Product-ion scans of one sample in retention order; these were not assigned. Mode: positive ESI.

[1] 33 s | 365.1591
305.1559[9]
363.1644[100]
365.1593[65]

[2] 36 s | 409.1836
349.1908[6]
350.1891[3]
407.1884[60]
409.1833[100]

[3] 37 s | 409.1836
349.1801[5]
350.1908[2]
407.1874[47]
409.1829[100]

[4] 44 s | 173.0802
95.9421[10]
106.9880[11]
113.0372[12]
125.9604[20]
128.9828[8]
131.9637[8]
132.0991[12]
141.9608[12]
147.0016[11]
148.9730[8]
150.0152[16]
150.8340[6]
167.9502[7]
171.0316[6]
173.0800[100]

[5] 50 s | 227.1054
84.9592[5]
100.0261[5]
100.9422[4]
117.9783[8]
120.0844[6]
121.0066[4]
124.9949[4]
136.9515[3]
139.0490[5]
141.9539[4]
148.0422[5]
153.9537[4]
158.0897[5]
161.0624[5]
163.0276[4]
163.9393[10]
171.9214[4]
174.9704[4]
177.0212[5]
179.0228[5]
180.0699[12]
181.0437[14]
184.9653[5]
196.0316[4]
202.9825[5]
207.0552[14]
219.9963[3]
227.1039[100]

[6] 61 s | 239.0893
89.0615[16]
123.1149[9]
139.0063[11]
139.0533[12]
148.0760[10]
151.0319[4]
174.9547[10]
176.1068[15]
181.9520[13]
186.9958[7]
233.9270[4]
239.0901[100]

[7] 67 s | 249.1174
112.9915[9]
147.0442[12]
180.0555[9]
183.1287[10]
189.0494[8]
197.0927[10]
207.0533[12]
222.0144[10]
224.9248[11]
226.9556[15]
227.1031[12]
241.0354[8]
247.0107[6]
249.1152[100]

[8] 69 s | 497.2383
333.1554[3]
437.2354[18]
444.9614[3]
495.2414[100]
497.2356[60]

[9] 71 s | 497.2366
437.2319[10]
438.2348[5]
495.2418[100]
497.2353[81]

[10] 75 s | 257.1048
87.0407[12]
88.9524[13]
100.9897[12]
103.0793[14]
105.0703[12]
111.0900[15]
134.9698[27]
146.0352[32]
146.0539[19]
147.0384[100]
151.0991[13]
160.0453[57]
161.0529[16]
176.9925[14]
178.9989[15]
181.0604[15]
182.0583[68]
189.9810[14]
190.0154[13]
203.0060[22]
204.0722[43]
205.0809[28]
211.0797[17]
215.9371[15]
223.0177[20]
239.1500[30]
249.0484[13]
257.1047[77]

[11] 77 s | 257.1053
104.0448[16]
116.9619[34]
117.0905[32]
132.9586[26]
133.0927[18]
137.0322[20]
138.0366[25]
147.0389[31]
160.0471[100]
160.9929[17]
181.0604[31]
182.0593[48]
183.0807[16]
196.0010[20]
203.0742[34]
204.0711[65]
205.0175[56]
205.9517[20]
223.0219[31]
225.0845[19]
227.1031[21]
235.0886[47]
239.1488[31]
247.1026[20]
248.0431[29]
249.0412[50]
255.1565[21]
257.1026[99]

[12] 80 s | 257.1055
89.0593[34]
100.8580[24]
132.9610[28]
138.0331[17]
139.0504[17]
141.0494[14]
146.0461[27]
147.0402[63]
153.1291[20]
156.9865[18]
160.0459[72]
167.0876[17]
175.0091[15]
178.9971[29]
181.0730[17]
182.0554[23]
183.0824[42]
204.0735[59]
211.0608[15]
223.0301[15]
226.1057[18]
227.1058[20]
235.0915[71]
236.0389[16]
248.0321[14]
249.0402[16]
251.0766[15]
257.1046[100]

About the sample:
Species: Homo sapiens
MS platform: maXis
Study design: Stool or swab samples from American Gut Project participants were compared by dietary plant diversity: people eating more than 30 types of plants per week versus fewer than 10. Untargeted LC-MS data were processed with MZmine for feature-based molecular networking.
Sample: method: maXis QTOF LC-MS
Study: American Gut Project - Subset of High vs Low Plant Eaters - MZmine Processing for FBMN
